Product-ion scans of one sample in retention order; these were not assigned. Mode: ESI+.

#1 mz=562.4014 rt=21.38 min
202.128=0.27
336.368=0.09
416.412=0.09
442.271=0.09
444.287=0.09
475.523=0.22
485.444=0.12
488.214=0.09
502.437=0.16
503.362=0.17
504.455=0.61
516.406=0.14
517.333=0.10
526.383=0.27
527.477=0.28
530.380=0.09
544.381=1.00
545.383=0.64

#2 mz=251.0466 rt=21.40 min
105.119=0.05
107.105=0.06
121.148=0.05
145.069=0.07
163.198=0.06
167.169=0.14
169.158=0.08
173.155=0.04
175.206=0.10
177.202=0.06
179.217=0.05
191.151=0.05
193.158=0.11
195.194=0.06
209.159=0.12
215.206=0.05
233.176=1.00
234.141=0.05

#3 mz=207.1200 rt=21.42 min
91.054=1.00
129.070=0.72
179.085=0.03
207.116=0.98

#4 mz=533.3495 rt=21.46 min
193.062=0.07
248.286=0.04
293.290=0.08
313.180=0.11
391.252=0.15
392.306=1.00
399.313=0.04
401.375=0.04
411.091=0.04
413.281=0.34
421.313=0.07
433.280=0.05
477.298=0.42
478.272=0.05
506.440=0.05
515.571=0.24
516.326=0.10
525.437=0.04

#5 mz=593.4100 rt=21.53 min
473.266=0.07
505.557=0.03
533.544=0.08
534.467=0.16
535.404=1.00
537.255=0.04
547.441=0.03
557.458=0.04
558.543=0.04
561.413=0.03
575.499=0.21
576.377=0.13
577.265=0.09

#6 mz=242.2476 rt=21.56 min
125.105=0.04
136.127=0.05
151.982=0.03
155.167=0.07
157.041=0.04
165.098=0.04
182.184=0.23
200.209=0.17
206.127=0.13
214.241=0.07
224.137=1.00
225.155=0.40
225.775=0.05

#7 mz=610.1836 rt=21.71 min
149.045=0.16
167.055=0.05
221.084=0.24
239.095=0.17
266.998=0.03
281.051=0.12
285.009=0.28
299.061=0.22
344.976=0.05
355.069=1.00
400.984=0.11
415.036=0.10
418.995=0.08

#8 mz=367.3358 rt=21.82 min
149.040=0.15
175.161=0.12
189.146=0.17
203.127=0.29
215.113=0.15
217.130=0.20
231.175=0.16
243.158=0.27
245.117=0.55
247.069=0.12
255.163=0.20
257.193=0.31
271.211=0.22
283.097=0.18
285.207=0.28
297.211=0.12
311.220=0.28
349.252=1.00

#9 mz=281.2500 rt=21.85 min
96.998=0.04
109.095=0.06
123.091=0.07
137.108=0.05
151.140=0.06
161.174=0.05
165.119=0.07
179.177=0.09
205.240=0.07
206.085=0.09
207.072=0.17
221.115=0.11
223.099=0.08
225.134=0.05
235.266=0.12
239.268=0.04
245.191=0.27
263.228=1.00

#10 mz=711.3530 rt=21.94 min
106.887=0.03
313.121=0.04
369.182=0.19
370.022=0.03
597.238=0.27
653.299=1.00
711.354=0.80

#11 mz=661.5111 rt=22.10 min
140.090=0.14
474.528=0.57
492.434=0.21
500.535=0.13
508.409=0.51
522.402=0.65
540.505=0.15
549.423=1.00
556.567=0.16
575.658=0.15
576.496=0.24
586.628=0.11
587.604=0.15
598.370=0.13
603.332=0.40
614.588=0.11
629.541=0.24
643.441=0.39

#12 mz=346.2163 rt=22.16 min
130.977=0.04
205.115=0.03
207.105=1.00
233.065=0.10
283.256=0.09
286.287=0.03
311.188=0.81
328.303=0.22
329.230=0.07

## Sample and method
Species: Homo sapiens
Acquired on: LTQ Orbitrap Velos
Method: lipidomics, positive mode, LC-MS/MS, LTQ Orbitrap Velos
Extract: MPLEx chloroform/methanol, lipid phase
Time: 48 h
Treatment: mock infection
Material: primary human airway epithelial cells
Title: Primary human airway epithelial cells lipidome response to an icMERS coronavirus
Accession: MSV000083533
